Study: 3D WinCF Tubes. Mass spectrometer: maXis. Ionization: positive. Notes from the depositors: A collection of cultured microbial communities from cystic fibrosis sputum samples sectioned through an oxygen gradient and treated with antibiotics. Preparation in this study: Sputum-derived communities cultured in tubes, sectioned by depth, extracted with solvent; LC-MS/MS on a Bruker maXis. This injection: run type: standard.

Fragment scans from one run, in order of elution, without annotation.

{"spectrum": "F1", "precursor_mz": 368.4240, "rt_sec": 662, "ms2": [[90.9704, 8], [95.0811, 9], [103.0518, 7], [107.9604, 9], [111.0769, 8], [135.0722, 10], [172.1158, 8], [184.0629, 12], [195.9708, 9], [203.8830, 4], [213.1152, 10], [225.1158, 7], [324.3264, 58], [325.3358, 8], [326.0628, 6], [327.3204, 7], [366.3749, 8], [368.4257, 100]]}

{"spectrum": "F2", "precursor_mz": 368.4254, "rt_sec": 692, "ms2": [[97.0746, 8], [97.0981, 8], [142.0735, 8], [146.0703, 9], [167.0112, 13], [176.0578, 10], [185.1001, 11], [189.1136, 9], [197.0577, 6], [226.0684, 6], [230.1426, 11], [236.0182, 13], [255.1170, 9], [267.0719, 9], [292.0916, 8], [292.1324, 10], [309.1443, 9], [323.4014, 6], [324.3227, 26], [325.3242, 9], [366.7671, 7], [368.4251, 100]]}

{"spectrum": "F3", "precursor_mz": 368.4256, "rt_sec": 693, "ms2": [[132.9897, 8], [148.0715, 8], [163.0709, 11], [169.0808, 9], [175.0811, 10], [177.1151, 8], [192.1303, 10], [194.0419, 5], [223.0748, 11], [240.0826, 9], [247.0568, 8], [253.1020, 7], [254.0675, 7], [262.0059, 9], [271.1717, 7], [324.3279, 26], [324.3679, 7], [325.3310, 9], [325.3891, 7], [327.1593, 6], [366.9124, 7], [368.4250, 100]]}

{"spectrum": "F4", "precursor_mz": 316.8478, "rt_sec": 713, "ms2": [[91.0633, 45], [102.0873, 48], [104.0085, 48], [107.0575, 68], [109.0351, 47], [123.1110, 56], [148.0915, 53], [158.9588, 49], [160.1013, 61], [167.0907, 53], [179.1337, 49], [184.8882, 47], [190.8973, 54], [194.0164, 51], [212.1022, 49], [230.1364, 47], [237.1187, 58], [256.1211, 100], [269.1141, 56], [278.1354, 60], [297.1516, 45], [315.1809, 85]]}

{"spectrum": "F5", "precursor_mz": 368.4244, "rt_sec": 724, "ms2": [[44.9904, 8], [82.9398, 13], [109.0994, 10], [120.0793, 9], [151.0591, 9], [166.0926, 9], [170.0615, 9], [176.0632, 9], [180.9395, 8], [189.1134, 12], [199.0383, 11], [213.1138, 7], [243.9476, 7], [253.8229, 12], [282.1948, 8], [296.1142, 9], [311.1430, 9], [321.0815, 5], [323.8231, 5], [324.3251, 13], [325.3244, 6], [368.4243, 100]]}

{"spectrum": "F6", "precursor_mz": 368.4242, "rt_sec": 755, "ms2": [[80.9423, 12], [87.9711, 16], [98.9798, 12], [99.1164, 13], [104.0024, 9], [111.1145, 10], [114.0847, 14], [124.0812, 13], [162.9918, 11], [176.0619, 13], [184.0870, 11], [202.1579, 12], [213.1138, 14], [221.1189, 11], [228.1322, 15], [239.0880, 13], [281.2972, 12], [324.3270, 35], [325.1731, 11], [325.3331, 9], [327.8312, 11], [368.4264, 100]]}

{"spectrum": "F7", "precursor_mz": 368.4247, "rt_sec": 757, "ms2": [[104.0045, 9], [111.0518, 9], [134.9984, 8], [159.1269, 8], [162.0452, 11], [176.0654, 11], [184.8900, 11], [212.0908, 12], [213.1119, 18], [226.0266, 7], [310.1938, 7], [324.3261, 7], [324.3853, 8], [325.3304, 26], [368.4272, 100]]}

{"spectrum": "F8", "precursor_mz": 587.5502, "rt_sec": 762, "ms2": [[90.9706, 15], [147.0090, 13], [158.9566, 10], [162.9972, 9], [176.0741, 10], [208.8839, 13], [226.9512, 9], [240.0916, 15], [255.0697, 12], [294.9733, 10], [311.2875, 11], [318.9911, 10], [324.9014, 9], [326.2142, 10], [330.8044, 11], [331.8357, 9], [383.2973, 12], [526.9704, 11], [568.8555, 12], [584.6140, 13], [585.6300, 9], [587.5507, 100]]}

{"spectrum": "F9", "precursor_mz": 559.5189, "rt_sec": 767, "ms2": [[115.0721, 13], [129.0596, 19], [158.9564, 14], [162.0517, 21], [177.0698, 17], [200.9529, 14], [207.1175, 13], [220.1476, 14], [226.9498, 13], [254.9709, 13], [290.9512, 15], [291.2191, 15], [315.2030, 16], [363.1441, 15], [376.9638, 13], [409.2007, 13], [432.1124, 15], [463.2625, 13], [508.7845, 15], [556.5192, 14], [557.3214, 18], [559.5131, 100]]}

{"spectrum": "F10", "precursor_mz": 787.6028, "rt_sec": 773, "ms2": [[86.0905, 6], [120.9623, 5], [124.9996, 5], [140.9335, 4], [146.9799, 4], [164.0060, 6], [184.0722, 100], [185.0745, 12], [229.1360, 5], [321.2452, 4], [342.3055, 4], [468.3717, 4], [480.4518, 4], [504.8321, 4], [505.3566, 4], [579.5426, 5], [603.5308, 4], [627.5288, 4], [649.5216, 12], [783.5794, 6], [784.5762, 10], [787.5927, 27]]}

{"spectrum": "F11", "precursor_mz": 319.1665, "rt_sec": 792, "ms2": [[107.0569, 17], [116.0638, 9], [125.0376, 7], [134.0691, 8], [172.0865, 8], [191.1091, 8], [197.0828, 14], [212.1110, 8], [213.1125, 59], [214.1167, 9], [225.0563, 9], [236.1047, 12], [236.1862, 10], [237.1129, 17], [237.1557, 9], [238.1088, 10], [262.1134, 12], [276.1302, 8], [278.1389, 20], [279.1378, 8], [304.1403, 9], [319.1650, 100]]}

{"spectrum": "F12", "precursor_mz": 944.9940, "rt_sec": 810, "ms2": [[209.9074, 44], [232.1854, 27], [236.9073, 32], [261.9503, 39], [280.9240, 43], [316.8953, 33], [356.0753, 27], [359.9797, 36], [467.7954, 34], [500.9181, 30], [516.8326, 27], [550.0981, 56], [552.7870, 27], [621.3854, 26], [686.0109, 38], [691.9385, 28], [744.2628, 37], [772.5870, 36], [867.5999, 35], [880.9130, 38], [897.6240, 29], [944.9881, 100]]}

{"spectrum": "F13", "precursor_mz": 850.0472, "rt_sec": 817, "ms2": [[119.9573, 11], [222.8307, 8], [276.8967, 10], [332.9366, 12], [344.9846, 11], [382.8061, 11], [418.9367, 10], [448.9045, 8], [464.8122, 10], [470.1719, 8], [485.9666, 9], [546.7697, 9], [550.8026, 12], [552.3853, 9], [558.8517, 9], [559.7966, 8], [655.7680, 11], [699.9886, 11], [700.1149, 10], [742.6315, 9], [807.9982, 100], [809.0085, 9]]}

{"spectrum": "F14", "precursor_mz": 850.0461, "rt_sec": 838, "ms2": [[80.9458, 14], [176.0630, 11], [295.0919, 8], [477.7929, 9], [498.7090, 8], [502.9398, 8], [510.0263, 10], [521.0167, 11], [572.0822, 11], [682.9525, 9], [714.6113, 8], [723.7540, 8], [726.7359, 9], [732.0349, 8], [742.8151, 10], [755.4762, 12], [780.9304, 8], [808.0020, 100], [808.1116, 9], [809.0103, 30], [810.0054, 14], [850.0422, 8]]}

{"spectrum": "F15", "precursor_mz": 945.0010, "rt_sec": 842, "ms2": [[80.9463, 55], [135.0036, 33], [148.0356, 54], [211.0594, 31], [224.1009, 52], [358.7722, 44], [466.8657, 49], [524.2421, 37], [557.5350, 46], [571.6819, 40], [587.9854, 61], [698.9411, 43], [715.8759, 50], [735.5668, 48], [739.6808, 34], [742.6141, 37], [794.8125, 40], [796.9604, 48], [801.2819, 40], [941.4567, 35], [943.3241, 40], [944.9908, 100]]}
